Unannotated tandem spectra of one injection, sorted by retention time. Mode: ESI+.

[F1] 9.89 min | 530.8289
226.9521(1.000)
362.9241(0.188)
142.9397(0.144)
158.9618(0.133)
259.9138(0.123)
398.7864(0.119)
294.9428(0.117)
225.0191(0.111)
294.9193(0.105)
420.7851(0.095)
227.9565(0.093)
193.9894(0.090)
513.2526(0.087)
313.1393(0.084)

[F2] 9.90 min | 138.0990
138.1019(1.000)
137.1054(0.376)
138.1281(0.109)
137.0709(0.051)

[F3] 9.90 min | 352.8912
216.9203(1.000)
226.9527(0.739)
158.9602(0.352)
285.8406(0.267)
351.0094(0.233)
190.9047(0.170)
90.9732(0.151)
236.9283(0.133)
227.2540(0.085)
227.1778(0.058)

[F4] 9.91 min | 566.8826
226.9507(1.000)
158.9611(0.744)
430.9109(0.579)
294.9352(0.418)
362.9235(0.285)
376.1459(0.229)
386.8666(0.177)
488.7310(0.174)
170.0621(0.165)
184.8894(0.161)
340.1599(0.156)
132.9891(0.149)
365.0066(0.138)
294.9696(0.131)

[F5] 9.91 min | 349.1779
349.1815(1.000)
236.0844(0.115)
347.2195(0.103)
80.9581(0.086)
199.9989(0.083)
227.1327(0.074)
165.9051(0.069)
347.1262(0.061)
347.0600(0.047)

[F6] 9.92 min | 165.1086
165.1124(1.000)
124.0844(0.158)
148.0906(0.067)
147.1130(0.052)
123.0674(0.044)
98.0606(0.039)

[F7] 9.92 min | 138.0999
138.1013(1.000)
97.0751(0.263)

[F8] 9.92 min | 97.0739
97.0759(1.000)

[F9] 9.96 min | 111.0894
100.0097(1.000)
88.0049(0.922)
109.0175(0.861)
79.0191(0.527)
98.9613(0.525)
111.0925(0.469)
100.0305(0.343)
88.0257(0.332)
97.0279(0.326)
98.0083(0.299)
97.0108(0.259)
99.0129(0.253)
100.9550(0.251)
99.9637(0.175)

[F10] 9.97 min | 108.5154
98.0126(1.000)
87.0078(0.473)
88.0233(0.416)
97.0255(0.260)
107.0113(0.254)
79.0190(0.208)
89.0063(0.162)
99.0116(0.135)
90.9459(0.126)
100.0137(0.112)
78.9966(0.094)
91.9491(0.086)
89.9624(0.085)
105.0105(0.077)

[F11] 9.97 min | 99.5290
97.0280(1.000)
88.0226(0.985)
97.0109(0.755)
79.0170(0.562)
88.0054(0.260)
98.0083(0.181)
89.0022(0.166)
96.0092(0.159)
87.0020(0.142)
82.0118(0.124)
91.0208(0.099)

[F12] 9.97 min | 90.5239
88.0221(1.000)
79.0184(0.609)
90.5267(0.254)
79.5169(0.155)

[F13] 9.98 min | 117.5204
115.9768(1.000)
80.9236(0.651)

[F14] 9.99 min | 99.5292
88.0233(1.000)
97.0289(0.561)
79.0176(0.283)
87.0034(0.281)
96.0090(0.108)
91.0271(0.067)
90.9477(0.030)
80.9925(0.029)
93.0812(0.016)

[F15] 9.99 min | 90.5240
88.0238(1.000)
79.0171(0.194)
90.5241(0.100)
80.6687(0.035)
79.5911(0.025)
80.7417(0.023)
79.8529(0.021)
88.1285(0.012)

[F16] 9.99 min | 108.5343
87.0035(1.000)
90.9473(0.439)
98.0173(0.212)
99.9452(0.208)
88.0196(0.147)
96.0192(0.039)

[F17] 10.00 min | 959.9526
959.9642(1.000)
662.9630(0.161)
858.6142(0.121)
768.3342(0.111)
698.9713(0.109)
905.3041(0.099)
880.6505(0.081)
547.3589(0.066)
698.6679(0.052)
847.6566(0.036)
761.4656(0.031)
644.8489(0.027)
311.2263(0.012)

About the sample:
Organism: Homo sapiens
MS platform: maXis
Material: facial skin swab
Clinical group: healthy
Extract: ethanol-water 1:1
Method: C18 reverse phase, ESI positive, maXis
Data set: Shiseido skin samples
